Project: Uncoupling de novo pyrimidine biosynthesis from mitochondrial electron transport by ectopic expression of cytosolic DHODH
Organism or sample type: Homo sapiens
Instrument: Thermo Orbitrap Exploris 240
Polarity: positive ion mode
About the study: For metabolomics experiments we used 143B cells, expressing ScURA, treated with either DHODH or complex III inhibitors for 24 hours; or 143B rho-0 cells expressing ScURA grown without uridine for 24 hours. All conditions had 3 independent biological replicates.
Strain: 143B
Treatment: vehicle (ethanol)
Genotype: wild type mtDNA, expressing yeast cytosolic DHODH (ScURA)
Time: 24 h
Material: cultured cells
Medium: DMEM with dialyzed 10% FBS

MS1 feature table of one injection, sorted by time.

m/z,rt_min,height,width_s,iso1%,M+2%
116.077,6.00,1.3e5,16,-,-
154.026,6.00,9.4e4,12,-,-
146.165,6.00,7.9e4,57,-,-
371.122,6.02,9.6e4,19,-,-
354.036,6.02,8.8e4,32,-,-
407.099,6.02,8.3e4,13,-,-
349.994,6.03,9.7e4,7,-,-
294.033,6.03,9.5e4,19,-,-
116.081,6.03,7.3e4,6,-,-
130.159,6.05,3.9e5,24,11,-
292.036,6.05,3.0e5,14,-,-
166.072,6.05,1.4e5,13,-,-
194.048,6.06,3.3e5,35,-,-
80.948,6.06,1.7e5,21,-,-
351.991,6.06,8.4e4,10,-,-
186.076,6.06,6.8e4,29,-,-
284.099,6.08,8.3e4,9,-,-
410.041,6.08,7.7e4,10,-,-
432.023,6.08,6.3e4,13,-,-
248.124,6.10,1.5e5,14,-,-
217.107,6.10,8.4e4,45,-,-
142.948,6.10,7.2e4,17,-,-
179.040,6.11,6.2e5,7,-,-
189.123,6.11,4.1e5,17,12,-
240.143,6.13,1.6e5,43,-,-
308.091,6.13,1.1e5,23,-,-
212.105,6.13,1.1e5,7,-,-
82.945,6.13,7.2e4,16,-,-
575.130,6.14,2.0e5,11,-,-
245.186,6.14,1.4e5,21,-,-
261.144,6.14,9.3e4,17,-,-
117.068,6.14,8.0e4,7,-,-
378.133,6.16,3.8e5,9,15,-
147.044,6.17,3.9e5,6,-,-
215.094,6.17,1.2e5,15,-,-
212.086,6.19,1.1e5,25,-,-
182.073,6.19,8.8e4,5,-,-
198.953,6.21,1.5e5,43,-,-
220.935,6.24,1.2e5,29,-,-
181.122,6.24,6.3e4,112,-,-
122.081,6.25,7.6e5,5,-,-
212.088,6.25,2.6e5,16,-,-
151.096,6.27,4.7e5,12,-,-
182.076,6.27,3.7e5,9,-,-
284.004,6.27,9.1e4,21,-,-
501.076,6.27,6.7e4,9,-,-
213.095,6.28,2.7e5,34,-,-
182.074,6.28,1.8e5,20,-,-
124.047,6.28,9.7e4,17,-,-
121.065,6.28,7.8e4,14,-,-
166.058,6.30,1.1e6,7,6,-
457.112,6.30,4.4e5,10,19,-
204.086,6.30,1.5e5,24,-,-
363.155,6.30,9.7e4,13,-,-
95.049,6.30,8.7e4,18,-,-
353.309,6.30,7.9e4,29,-,-
242.019,6.30,7.7e4,10,-,-
107.049,6.30,6.7e4,17,-,-
137.060,6.30,6.2e4,12,-,-
162.112,6.31,8.0e5,13,7,-
364.117,6.31,9.0e4,10,-,-
487.059,6.31,8.3e4,16,-,-
130.050,6.31,7.4e4,34,-,-
549.064,6.31,6.8e4,6,-,-
225.168,6.31,6.2e4,20,-,-
226.045,6.33,9.4e5,16,10,-
182.086,6.33,4.8e5,15,12,84
148.043,6.33,3.4e5,11,-,-
429.101,6.33,2.1e5,13,-,-
479.094,6.33,1.5e5,8,-,-
91.054,6.33,1.1e5,12,-,-
165.059,6.33,9.0e4,12,-,-
437.133,6.33,6.2e4,12,-,-
181.038,6.34,6.5e5,13,-,-
204.063,6.34,3.3e5,16,-,-
786.164,6.34,1.3e5,10,36,-
198.097,6.34,9.5e4,12,-,-
145.049,6.34,9.2e4,10,-,-
234.108,6.34,6.5e4,22,-,-
115.123,6.34,6.4e4,16,-,-
118.086,6.36,7.8e5,13,-,-
119.049,6.36,5.9e5,16,11,-
180.087,6.36,3.7e5,10,-,-
183.078,6.36,2.7e5,18,-,-
146.117,6.36,2.6e5,14,-,-
79.008,6.36,2.3e5,10,-,-
203.052,6.36,1.9e5,11,-,-
127.039,6.36,1.3e5,12,-,-
79.230,6.38,2.9e5,11,-,-
85.028,6.38,1.4e5,11,-,-
223.108,6.38,1.4e5,18,-,-
195.138,6.38,8.8e4,31,-,-
182.077,6.39,4.3e5,7,-,-
212.090,6.39,2.8e5,7,-,-
79.452,6.39,2.3e5,12,-,-
224.059,6.39,1.8e5,17,-,-
213.092,6.39,1.1e5,32,-,-
183.101,6.39,8.0e4,55,-,-
206.081,6.39,7.7e4,21,-,-
199.108,6.41,6.7e4,21,-,-
133.086,6.44,6.0e4,117,-,-
182.085,6.45,6.9e5,18,-,-
212.100,6.45,5.3e5,11,-,-
198.089,6.45,1.2e5,6,-,-
182.089,6.45,1.1e5,25,-,-
182.087,6.47,2.8e5,16,-,-
73.028,6.47,6.3e4,75,-,-
225.148,6.47,6.1e4,14,-,-
151.096,6.50,5.2e5,7,-,-
78.786,6.50,1.7e5,14,-,-
274.092,6.50,7.5e4,11,-,-
230.113,6.50,7.5e4,14,-,-
237.196,6.52,9.5e4,41,-,-
190.107,6.53,7.2e5,7,-,-
220.118,6.53,6.6e5,6,-,-
166.086,6.53,4.2e5,4,-,-
212.102,6.53,2.2e5,12,-,-
212.089,6.53,1.8e5,18,-,-
182.077,6.53,1.5e5,6,-,-
168.069,6.53,1.4e5,4,-,-
194.045,6.53,1.2e5,20,-,-
114.055,6.53,8.5e4,13,-,-
132.065,6.55,1.4e5,8,-,-
99.055,6.56,6.0e4,45,-,-
249.108,6.58,1.6e5,7,-,-
211.133,6.58,7.3e4,60,-,-
298.186,6.59,1.2e5,340,-,-
210.196,6.59,7.0e4,35,-,-
79.674,6.61,2.3e5,17,-,-
247.129,6.61,1.9e5,8,-,-
235.092,6.61,1.3e5,7,-,-
78.786,6.64,2.3e5,8,-,-
394.048,6.64,1.0e5,17,-,-
60.081,6.64,8.3e4,10,-,-
149.027,6.64,6.7e4,5,-,-
607.559,6.64,6.4e4,12,-,-
275.135,6.66,4.3e5,10,13,-
416.556,6.66,1.8e5,21,-,-
212.090,6.66,1.3e5,5,-,-
500.054,6.66,7.2e4,14,-,-
553.557,6.67,9.3e4,28,-,-
257.124,6.67,6.4e4,8,-,-
181.999,6.67,6.0e4,19,-,-
102.128,6.69,9.6e5,10,9,-
389.056,6.69,2.4e5,24,-,-
201.123,6.69,1.4e5,12,-,-
470.558,6.69,9.6e4,14,-,-
183.086,6.69,8.8e4,7,-,-
344.091,6.69,8.3e4,8,-,-
877.069,6.69,8.0e4,23,-,-
78.786,6.70,2.6e5,4,-,-
554.556,6.70,1.2e5,10,42,-
664.058,6.70,1.1e5,30,-,-
173.021,6.70,9.7e4,7,-,-
194.070,6.70,6.7e4,33,-,-
339.048,6.72,4.3e5,22,-,-
395.047,6.72,3.1e5,27,-,-
232.044,6.72,2.8e5,24,-,-
443.058,6.72,2.6e5,15,-,-
603.066,6.72,2.5e5,17,-,-
662.061,6.72,2.5e5,26,-,-
313.546,6.72,1.9e5,19,-,-
297.242,6.72,1.4e5,65,-,-
314.544,6.72,1.1e5,10,-,-
819.073,6.72,9.7e4,20,-,-
552.559,6.72,9.1e4,22,-,-
253.216,6.72,8.7e4,42,-,-
88.112,6.72,8.5e4,17,-,-
505.048,6.72,7.4e4,21,-,-
196.067,6.72,6.4e4,21,-,-
499.057,6.73,5.8e5,25,-,-
609.057,6.73,2.7e5,18,30,-
608.059,6.73,2.7e5,23,-,-
341.045,6.73,2.3e5,23,-,-
366.549,6.73,1.8e5,23,-,-
471.557,6.73,1.4e5,11,-,-
711.111,6.73,9.1e4,7,-,-
715.105,6.73,8.3e4,21,-,-
191.091,6.73,6.1e4,17,-,-
367.547,6.75,1.1e5,21,-,-
286.044,6.75,9.4e4,25,-,-
178.040,6.75,8.7e4,28,-,-
445.554,6.75,7.2e4,7,-,-
368.546,6.75,6.9e4,10,-,-
555.056,6.77,6.0e5,21,-,-
605.063,6.77,5.3e5,22,-,-
606.062,6.77,4.4e5,17,-,-
442.060,6.77,4.1e5,27,-,-
660.064,6.77,3.6e5,26,-,-
450.048,6.77,3.5e5,25,-,-
337.051,6.77,2.6e5,21,-,-
873.075,6.77,1.8e5,21,-,-
240.144,6.77,1.7e5,38,-,-
310.550,6.77,1.6e5,18,-,-
549.065,6.77,1.4e5,21,-,-
291.038,6.77,1.3e5,30,-,-
279.119,6.77,9.2e4,22,-,-
88.064,6.77,8.3e4,25,-,-
870.080,6.77,7.8e4,16,-,-
553.059,6.78,9.5e5,22,-,-
554.057,6.78,9.4e5,22,-,-
721.055,6.78,9.1e5,26,-,-
551.062,6.78,6.9e5,22,-,-
391.053,6.78,6.8e5,26,-,-
79.230,6.78,6.7e5,27,-,-
445.055,6.78,6.6e5,21,-,-
393.050,6.78,6.3e5,25,-,-
419.552,6.78,5.9e5,21,-,-
79.008,6.78,5.5e5,27,-,-
607.060,6.78,5.5e5,22,-,-
79.452,6.78,5.3e5,26,-,-
344.041,6.78,4.9e5,28,-,-
497.060,6.78,4.9e5,22,-,-
501.054,6.78,4.3e5,23,-,-
420.551,6.78,4.2e5,21,46,22
417.555,6.78,3.9e5,21,-,-
658.067,6.78,3.1e5,26,-,-
79.674,6.78,3.0e5,13,-,-
874.074,6.78,2.6e5,20,74,64
503.051,6.78,2.3e5,26,-,-
365.550,6.78,2.2e5,22,-,-
311.548,6.78,2.2e5,21,-,-
723.052,6.78,2.1e5,22,-,-
364.552,6.78,2.1e5,21,-,-
472.555,6.78,1.7e5,15,-,-
392.052,6.78,1.6e5,14,-,-
473.554,6.78,1.5e5,20,-,-
183.035,6.78,1.5e5,28,-,-
234.041,6.78,1.4e5,25,-,-
452.045,6.78,1.1e5,11,-,-
397.045,6.78,1.0e5,22,-,-
871.078,6.78,1.0e5,27,-,-
551.560,6.78,9.3e4,6,-,-
712.567,6.78,8.9e4,21,-,-
715.097,6.78,8.2e4,13,-,-
714.565,6.78,7.1e4,22,-,-
343.041,6.78,6.7e4,20,-,-
654.072,6.78,6.7e4,15,-,-
552.060,6.80,1.1e6,24,-,-
289.041,6.80,7.0e5,26,-,-
418.553,6.80,4.9e5,23,-,-
550.063,6.80,4.2e5,21,-,-
78.786,6.80,2.9e5,7,-,-
312.547,6.80,2.6e5,21,-,-
230.047,6.80,2.1e5,28,-,-
604.065,6.80,2.1e5,24,-,-
656.070,6.80,1.8e5,18,-,-
495.063,6.80,1.7e5,22,-,-
872.077,6.80,1.7e5,21,-,-
79.895,6.80,1.1e5,25,-,-
363.553,6.80,1.0e5,23,-,-
474.552,6.80,9.7e4,20,-,-
715.023,6.80,8.2e4,24,-,-
180.037,6.80,7.9e4,21,-,-
611.054,6.80,7.9e4,24,-,-
149.081,6.80,6.7e4,26,-,-
226.927,6.80,6.7e4,7,-,-
185.117,6.80,6.4e4,59,-,-
346.038,6.80,6.3e4,17,-,-
556.054,6.81,2.7e5,21,47,-
711.038,6.81,1.0e5,16,-,-
713.566,6.81,8.2e4,11,-,-
715.032,6.81,7.4e4,21,-,-
821.070,6.81,7.1e4,26,-,-
498.057,6.81,7.1e4,7,-,-
71.037,6.81,6.3e4,23,-,-
284.047,6.81,6.3e4,22,-,-
195.123,6.84,8.6e5,63,-,-
267.195,6.84,1.2e5,53,-,-
271.227,6.86,3.6e5,46,19,-
176.971,6.86,3.3e5,26,-,-
299.258,6.86,1.9e5,48,-,-
178.123,6.86,1.4e5,28,-,-
133.061,6.87,3.4e5,6,-,-
385.129,6.87,2.6e5,8,-,-
322.107,6.87,2.4e5,6,-,-
269.211,6.87,2.3e5,71,-,-
282.118,6.87,2.1e5,6,27,-
198.953,6.87,1.8e5,5,-,-
220.935,6.87,1.3e5,11,-,-
220.093,6.87,8.8e4,6,-,-
366.140,6.87,6.7e4,4,-,-
360.140,6.87,6.7e4,8,-,-
236.150,6.87,6.3e4,21,-,-
254.069,6.87,6.0e4,9,-,-
292.103,6.89,8.7e5,11,13,-
384.150,6.89,3.4e5,6,15,-
204.087,6.89,1.9e5,14,-,-
350.102,6.89,1.8e5,6,-,-
212.102,6.89,1.8e5,7,-,-
222.097,6.89,1.1e5,7,-,-
76.039,6.89,1.1e5,6,-,-
289.049,6.89,1.0e5,7,-,-
345.003,6.89,9.7e4,7,-,-
244.118,6.89,9.6e4,17,-,-
177.025,6.89,8.2e4,4,-,-
264.108,6.89,7.6e4,7,-,-
186.076,6.89,7.1e4,6,-,-
201.112,6.89,6.1e4,35,-,-
205.068,6.91,2.6e5,7,-,-
80.948,6.91,1.7e5,13,-,-
718.023,6.91,1.1e5,7,-,-
188.103,6.91,1.1e5,8,-,-
343.006,6.91,1.1e5,5,-,-
720.020,6.91,9.2e4,7,-,-
716.026,6.91,9.1e4,6,-,-
290.002,6.91,7.8e4,5,-,-
82.945,6.91,7.3e4,11,-,-
181.999,6.91,7.2e4,6,-,-
183.996,6.91,7.1e4,7,-,-
722.017,6.91,6.7e4,5,-,-
169.086,6.91,6.1e4,53,-,-
292.036,6.92,1.8e5,10,-,-
355.171,6.92,1.1e5,8,-,-
313.176,6.92,1.0e5,17,-,-
355.081,6.92,6.1e4,7,-,-
203.139,6.94,1.8e5,8,-,-
204.098,6.94,1.5e5,12,-,-
349.994,6.94,6.4e4,10,-,-
565.165,6.95,1.3e5,8,-,-
220.133,6.95,1.3e5,13,-,-
413.177,6.95,1.2e5,9,-,-
641.202,6.95,9.8e4,7,-,-
412.036,6.95,9.7e4,8,-,-
316.285,6.95,6.5e4,31,-,-
103.087,6.95,6.3e4,15,-,-
354.077,6.97,4.2e5,9,-,-
212.102,6.97,1.3e5,4,-,-
543.183,6.98,2.4e5,10,31,-
284.197,6.98,1.8e5,15,-,-
589.198,6.98,1.2e5,10,-,-
220.118,6.98,1.0e5,11,-,-
339.264,6.98,7.1e4,7,-,-
95.060,6.98,6.4e4,20,-,-
226.080,7.00,3.0e5,11,-,-
314.085,7.00,1.3e5,10,-,-
348.069,7.00,1.2e5,11,-,-
315.159,7.00,1.1e5,15,-,-
611.180,7.00,7.8e4,7,-,-
246.181,7.00,7.7e4,13,-,-
314.217,7.00,7.7e4,145,-,-
617.220,7.00,7.4e4,14,-,-
256.166,7.00,6.3e4,12,-,-
86.060,7.01,3.6e5,38,-,-
423.183,7.01,8.5e4,19,-,-
274.187,7.01,8.2e4,10,-,-
172.133,7.01,6.8e4,18,-,-
338.342,7.01,6.6e4,11,-,-
217.107,7.03,1.0e5,21,-,-
422.106,7.03,8.4e4,14,-,-
474.162,7.03,8.0e4,8,-,-
252.049,7.03,6.0e4,8,-,-
216.066,7.05,2.8e5,13,-,-
445.165,7.05,2.8e5,26,-,-
260.172,7.05,1.7e5,11,-,-
832.115,7.05,1.4e5,10,-,-
168.065,7.05,7.5e4,21,-,-
810.133,7.06,4.8e5,11,25,10
261.121,7.06,3.1e5,15,14,-
342.202,7.06,7.7e4,11,-,-
89.107,7.06,7.3e4,8,-,-
342.166,7.06,6.7e4,11,-,-
245.211,7.06,6.2e4,17,-,-
199.133,7.06,6.0e4,38,-,-
406.132,7.08,8.4e5,19,19,-
401.214,7.08,3.2e5,14,17,-
233.113,7.08,2.4e5,10,-,-
405.190,7.08,1.9e5,17,-,-
399.188,7.08,1.2e5,14,-,-
429.172,7.08,1.1e5,8,-,-
373.208,7.08,1.1e5,8,-,-
101.072,7.08,7.9e4,7,-,-
226.068,7.08,7.2e4,8,-,-
106.086,7.08,6.7e4,24,-,-
263.074,7.09,6.3e5,13,14,-
168.077,7.09,1.1e5,8,-,-
250.051,7.11,9.5e5,16,15,-
164.029,7.11,3.0e5,9,-,-
212.102,7.11,2.4e5,8,-,-
193.095,7.11,1.8e5,15,-,-
240.143,7.11,1.7e5,13,-,-
258.084,7.11,9.7e4,7,-,-
277.095,7.11,7.5e4,6,-,-
187.096,7.11,7.2e4,27,-,-
120.057,7.11,7.1e4,7,-,-
225.123,7.11,6.5e4,16,-,-
104.107,7.12,1.0e6,7,-,-
358.197,7.12,3.7e5,10,-,-
391.102,7.12,3.0e5,10,-,-
383.116,7.12,2.7e5,12,-,-
396.129,7.12,1.9e5,8,-,-
438.079,7.12,1.8e5,7,-,-
380.151,7.12,1.7e5,6,-,-
100.039,7.12,1.5e5,20,-,-
191.103,7.12,1.4e5,6,-,-
528.113,7.12,1.4e5,8,-,-
122.081,7.12,1.2e5,22,-,-
156.981,7.12,9.4e4,20,-,-
338.182,7.12,8.8e4,5,-,-
172.097,7.12,8.7e4,23,-,-
